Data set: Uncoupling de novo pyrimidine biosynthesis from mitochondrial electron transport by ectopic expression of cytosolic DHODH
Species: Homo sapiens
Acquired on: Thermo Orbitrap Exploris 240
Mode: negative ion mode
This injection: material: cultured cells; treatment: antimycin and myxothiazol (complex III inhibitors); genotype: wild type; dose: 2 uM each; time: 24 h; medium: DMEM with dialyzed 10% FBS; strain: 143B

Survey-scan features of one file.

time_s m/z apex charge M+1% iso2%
622 90.971 2.4e5 - - -
624 60.987 8.8e5 - - -
625 60.987 6.9e5 - - -
625 102.056 2.1e5 - - -
626 100.986 2.7e5 - - -
626 422.087 2.0e5 - - -
626 205.160 1.5e5 - - -
627 505.988 1.4e5 - - -
628 166.054 6.3e5 - - -
628 158.944 2.1e5 - - -
629 306.077 2.0e5 - - -
630 314.905 1.5e5 - - -
631 94.981 8.1e5 - - -
631 87.045 2.3e5 - - -
632 61.000 8.1e5 - - -
632 68.996 2.0e5 - - -
633 60.991 9.7e5 - - -
633 251.041 2.0e5 - - -
634 112.986 1.3e6 - - -
636 294.916 2.5e5 - - -
636 82.030 2.0e5 - - -
636 85.030 3.1e5 - - -
637 577.903 5.0e5 - - -
637 601.009 4.1e5 - - -
638 64.337 2.9e5 - - -
638 559.930 2.7e5 - - -
638 565.934 2.3e5 - - -
638 171.066 1.8e5 - - -
639 543.965 1.0e6 - - -
639 271.473 3.0e5 - - -
639 442.017 3.0e5 - - -
639 565.947 2.1e5 - - -
639 213.150 1.7e5 - - -
640 543.953 1.1e6 1 20 -
640 532.968 2.1e5 - - -
641 641.942 4.6e5 - - -
641 153.067 2.6e5 - - -
642 117.019 5.9e5 - - -
642 697.947 2.1e5 - - -
643 619.960 3.2e5 - - -
643 274.872 1.9e5 - - -
644 257.240 3.5e5 - - -
644 165.041 1.8e5 - - -
645 131.071 1.6e5 - - -
647 116.929 1.6e6 - - -
647 131.035 3.1e5 - - -
647 216.854 2.2e5 - - -
648 194.906 1.3e6 - - -
648 195.906 1.6e5 - - -
649 78.959 1.4e6 - - -
649 176.936 5.4e5 - - -
649 216.928 4.0e5 - - -
649 118.952 3.3e5 - - -
650 239.140 1.9e5 - - -
650 117.929 3.0e5 - - -
652 60.991 7.7e5 - - -
652 84.009 3.0e5 - - -
652 68.996 1.9e5 - - -
652 171.066 1.7e5 - - -
653 60.999 7.9e5 - - -
653 238.910 2.0e5 - - -
654 185.082 1.9e5 - - -
655 196.939 6.1e5 - - -
657 272.934 1.6e5 - - -
657 128.997 1.5e5 - - -
657 166.994 1.3e5 - - -
657 235.121 1.3e5 - - -
659 90.971 2.5e5 - - -
659 158.944 2.2e5 - - -
659 88.040 2.1e5 - - -
660 293.176 1.4e5 - - -
661 213.150 2.7e5 - - -
661 115.004 1.5e5 - - -
661 165.041 1.4e5 - - -
662 199.134 2.0e5 - - -
663 239.140 2.0e5 - - -
663 116.035 1.8e5 - - -
663 274.882 1.4e5 - - -
664 196.939 9.4e5 - - -
664 237.134 2.7e5 - - -
665 316.898 2.8e5 - - -
666 61.000 4.5e5 - - -
666 227.992 3.8e5 - - -
666 230.914 2.2e5 - - -
666 185.155 1.9e5 - - -
668 78.959 1.1e6 - - -
668 176.936 8.8e5 - - -
668 392.892 3.0e5 - - -
668 281.161 1.7e5 - - -
671 100.986 2.7e5 - - -
672 171.066 2.2e5 - - -
672 89.043 1.3e5 - - -
673 302.052 8.6e5 - - -
674 154.062 4.9e5 - - -
675 265.057 3.5e5 - - -
676 163.062 4.6e5 - - -
676 85.030 2.3e5 - - -
677 213.150 1.9e5 - - -
678 294.916 6.1e5 - - -
678 237.125 5.3e5 - - -
678 82.030 2.7e5 - - -
678 344.319 2.6e5 - - -
678 185.155 2.1e5 - - -
678 165.041 1.4e5 - - -
679 145.098 5.9e5 - - -
679 365.025 2.9e5 - - -
679 184.961 2.2e5 - - -
679 96.960 1.9e5 - - -
680 343.043 7.0e5 - - -
680 116.035 1.8e5 - - -
681 185.091 1.5e5 - - -
682 306.077 2.3e5 - - -
683 492.861 2.5e5 - - -
683 61.006 1.6e5 - - -
684 470.879 4.5e5 - - -
684 68.996 2.1e5 - - -
685 61.000 5.3e5 - - -
685 297.244 2.9e5 - - -
686 60.986 6.0e5 - - -
687 102.056 1.4e5 - - -
688 196.895 1.6e6 - - -
689 226.862 5.6e5 - - -
690 195.906 1.9e5 - - -
690 131.071 1.7e5 - - -
691 156.946 1.1e6 - - -
691 216.854 3.8e5 - - -
691 134.895 2.8e5 - - -
691 275.882 1.8e5 - - -
692 229.988 2.0e5 - - -
692 184.961 1.7e5 - - -
692 199.134 1.7e5 - - -
693 61.000 6.3e5 - - -
693 84.009 2.7e5 - - -
693 197.895 2.2e5 - - -
694 117.929 2.5e5 - - -
694 128.997 2.2e5 - - -
696 194.906 1.5e6 - - -
696 61.000 7.7e5 - - -
698 143.071 3.2e5 - - -
698 154.062 2.1e5 - - -
698 258.913 1.6e5 - - -
699 281.249 2.6e5 - - -
699 176.961 2.0e5 - - -
700 416.866 2.6e5 - - -
701 87.045 2.0e5 - - -
701 175.960 2.0e5 - - -
701 86.025 1.9e5 - - -
702 257.240 3.0e5 - - -
703 196.976 4.1e5 - - -
703 285.271 1.7e5 - - -
704 236.931 2.9e5 - - -
704 344.319 2.3e5 - - -
704 185.155 2.1e5 - - -
705 60.999 5.7e5 - - -
706 166.994 1.9e5 - - -
707 156.946 1.1e6 - - -
707 117.019 5.2e5 - - -
708 182.964 6.5e5 - - -
708 112.937 5.6e5 - - -
708 179.883 2.6e5 - - -
708 143.108 1.2e5 - - -
711 87.045 2.2e5 - - -
711 88.040 2.0e5 - - -
711 316.898 1.6e5 - - -
711 249.885 1.9e5 - - -
712 388.867 1.9e5 - - -
713 61.000 5.2e5 - - -
713 281.160 1.8e5 - - -
714 492.861 2.1e5 - - -
715 253.217 4.8e5 - - -
716 269.249 2.3e5 - - -
718 199.134 2.0e5 - - -
718 285.271 1.5e5 - - -
722 702.848 3.0e5 - - -
722 165.041 2.5e5 - - -
725 448.897 2.8e5 - - -
726 60.990 7.0e5 - - -
726 226.863 5.6e5 - - -
726 272.934 5.1e5 - - -
726 184.961 2.5e5 - - -
726 326.845 1.4e5 - - -
726 157.123 2.8e5 - - -
727 96.960 2.2e5 - - -
728 350.913 1.9e5 - - -
729 128.997 1.9e5 - - -
729 213.150 1.6e5 - - -
730 166.994 2.2e5 - - -
731 86.975 6.3e5 - - -
732 257.240 3.8e5 - - -
733 131.035 1.8e5 - - -
735 297.244 2.8e5 - - -
735 252.934 2.1e5 - - -
736 116.929 1.5e6 - - -
736 194.906 9.7e5 - - -
736 344.319 2.6e5 - - -
737 78.959 4.9e5 - - -
737 270.907 1.5e5 - - -
737 200.174 1.3e5 - - -
738 746.812 2.5e5 - - -
739 117.019 5.6e5 - - -
739 163.062 2.8e5 - - -
740 194.906 8.3e5 - - -
741 350.913 2.2e5 - - -
741 87.045 2.1e5 - - -
742 185.155 2.1e5 - - -
742 156.946 1.7e6 - - -
742 60.999 6.2e5 - - -
745 406.840 2.2e5 - - -
745 82.030 2.0e5 - - -
745 166.994 1.9e5 - - -
745 131.035 1.8e5 - - -
745 221.082 1.3e5 - - -
746 226.862 5.4e5 - - -
747 252.934 2.1e5 - - -
747 100.986 1.9e5 - - -
748 388.867 3.2e5 - - -
748 448.897 2.5e5 - - -
749 394.871 2.9e5 - - -
749 94.991 2.0e5 - - -
750 212.913 1.4e5 - - -
751 96.960 2.3e5 - - -
752 372.889 4.5e5 - - -
752 87.045 2.2e5 - - -
754 350.913 1.9e5 - - -
755 90.971 3.3e5 - - -
756 592.831 2.4e5 - - -
756 248.887 2.4e5 - - -
756 68.996 2.2e5 - - -
756 416.866 1.8e5 - - -
757 234.923 4.7e5 - - -
757 86.025 2.4e5 - - -
757 430.993 1.6e5 - - -
758 205.160 1.8e5 - - -
759 199.134 1.8e5 - - -
759 72.993 1.0e5 - - -
760 213.150 1.5e5 - - -
762 101.061 2.0e6 - - -
762 116.929 1.8e6 - - -
762 60.009 7.4e5 - - -
762 281.249 2.1e5 - - -
762 269.249 1.5e5 - - -
763 194.906 1.3e6 - - -
763 237.134 2.6e5 - - -
765 196.895 6.3e5 - - -
765 85.030 2.5e5 - - -
765 470.879 2.5e5 - - -
765 239.140 1.3e5 - - -
766 87.045 2.0e5 - - -
767 570.836 2.3e5 - - -
767 350.927 2.0e5 - - -
770 526.884 1.8e6 - - -
770 350.913 2.0e5 - - -
770 564.831 2.0e5 - - -
770 414.858 1.4e5 - - -
771 156.946 1.5e6 - - -
771 175.960 2.6e5 - - -
772 285.271 1.6e5 - - -
772 86.025 1.5e5 - - -
774 88.004 3.9e5 - - -
774 230.914 3.6e5 - - -
774 85.030 1.8e5 - - -
774 71.014 1.7e5 - - -
776 352.924 2.4e5 - - -
777 392.876 3.3e5 - - -
777 636.847 2.1e5 - - -
778 116.929 2.0e6 - - -
778 194.906 7.4e5 - - -
778 248.887 3.1e5 - - -
779 61.005 2.0e5 - - -
780 272.924 6.6e5 - - -
780 68.996 2.2e5 - - -
781 448.897 2.9e5 - - -
781 281.249 2.4e5 - - -
781 416.866 1.6e5 - - -
782 239.140 1.8e5 - - -
782 94.991 1.8e5 - - -
783 351.923 2.4e5 - - -
783 213.186 1.4e5 - - -
784 374.878 2.6e5 - - -
784 746.812 2.2e5 - - -
785 216.925 1.7e5 - - -
786 157.123 2.0e5 - - -
786 61.007 1.6e5 - - -
787 60.991 7.1e5 - - -
787 194.906 6.9e5 - - -
787 60.999 6.1e5 - - -
787 80.965 6.0e5 - - -
787 100.986 4.5e5 - - -
787 96.970 2.0e6 - - -
787 82.030 2.1e5 - - -
788 85.029 1.6e5 - - -
788 199.134 1.6e5 - - -
789 162.982 2.8e5 - - -
789 271.228 1.4e5 - - -
790 548.854 3.6e5 - - -
790 115.076 1.9e5 - - -
791 213.150 1.7e5 - - -
791 102.056 1.5e5 - - -
792 60.999 7.4e5 - - -
792 96.960 2.2e5 - - -
792 583.802 1.6e5 - - -
793 275.882 4.3e5 - - -
793 85.030 2.8e5 - - -
793 234.936 2.6e5 - - -
795 257.240 2.7e5 - - -
795 410.849 1.7e5 - - -
796 185.118 3.1e5 - - -
796 184.961 2.8e5 - - -
796 143.071 2.4e5 - - -
796 350.927 1.7e5 - - -
797 374.878 2.9e5 - - -
798 60.986 6.5e5 - - -
799 90.971 2.5e5 - - -
799 60.968 2.2e5 - - -
799 592.830 1.9e5 - - -
801 350.913 2.3e5 - - -
801 131.035 1.7e5 - - -
802 194.906 1.1e6 - - -
802 61.000 6.3e5 - - -
803 185.082 1.6e5 - - -
805 216.925 2.1e5 - - -
806 297.244 2.5e5 - - -
807 166.054 3.6e5 - - -
808 724.830 5.1e5 - - -
808 570.836 1.8e5 - - -
809 275.882 3.6e5 - - -
810 60.986 6.8e5 - - -
810 294.915 2.5e5 - - -
810 406.840 2.0e5 - - -
810 162.982 1.8e5 - - -
811 116.929 2.1e6 - - -
812 735.819 2.0e5 - - -
813 78.959 3.9e5 - - -
813 82.030 1.7e5 - - -
813 105.056 1.6e5 - - -
814 352.924 2.3e5 - - -
814 350.913 1.9e5 - - -
814 564.831 1.6e5 - - -
814 281.161 1.4e5 - - -
815 73.030 5.2e5 - - -
815 88.004 3.0e5 - - -
815 216.925 2.1e5 - - -
815 165.041 1.5e5 - - -
816 281.249 2.1e5 - - -
816 185.082 1.7e5 - - -
817 351.923 2.6e5 - - -
818 702.848 2.9e5 - - -
819 636.847 1.9e5 - - -
820 156.946 1.6e6 - - -
820 625.857 2.0e5 - - -
821 548.866 1.3e6 - - -
821 185.155 2.0e5 - - -
822 100.040 2.4e5 - - -
822 90.971 2.0e5 - - -
822 252.934 1.7e5 - - -
823 116.929 6.9e5 - - -
823 237.134 2.4e5 - - -
823 68.996 2.3e5 - - -
825 428.822 2.0e5 - - -
827 60.987 6.1e5 - - -
827 61.000 4.7e5 - - -
827 94.991 2.6e5 - - -
827 212.913 2.0e5 - - -
827 396.860 1.1e5 - - -
828 98.967 8.6e5 - - -
828 570.836 2.1e5 - - -
828 88.004 1.8e5 - - -
829 61.000 6.5e5 - - -
829 226.864 4.8e5 - - -
829 249.885 2.9e5 - - -
829 61.005 2.6e5 - - -
829 162.982 2.0e5 - - -
829 60.968 1.5e5 - - -
831 374.878 2.1e5 - - -
831 115.076 1.5e5 - - -
832 372.902 1.7e6 - - -
832 214.937 6.5e5 - - -
832 86.025 1.3e5 - - -
832 102.056 1.1e5 - - -
833 768.795 3.1e5 - - -
833 87.045 2.0e5 - - -
833 254.929 1.2e5 - - -
834 176.961 3.3e5 - - -
834 394.871 2.6e5 - - -
834 350.913 1.7e5 - - -
835 143.071 2.4e5 - - -
836 570.848 7.5e5 - - -
836 746.812 3.7e5 - - -
836 184.961 2.2e5 - - -
836 165.041 1.9e5 - - -
838 492.861 1.7e5 - - -
838 88.040 1.6e5 - - -
839 410.849 1.6e5 - - -
839 89.043 1.3e5 - - -
840 592.830 5.7e5 - - -
840 88.004 2.3e5 - - -
841 96.009 1.2e5 - - -
842 61.011 1.2e5 - - -
843 416.866 1.3e6 - - -
843 394.884 1.1e6 - - -
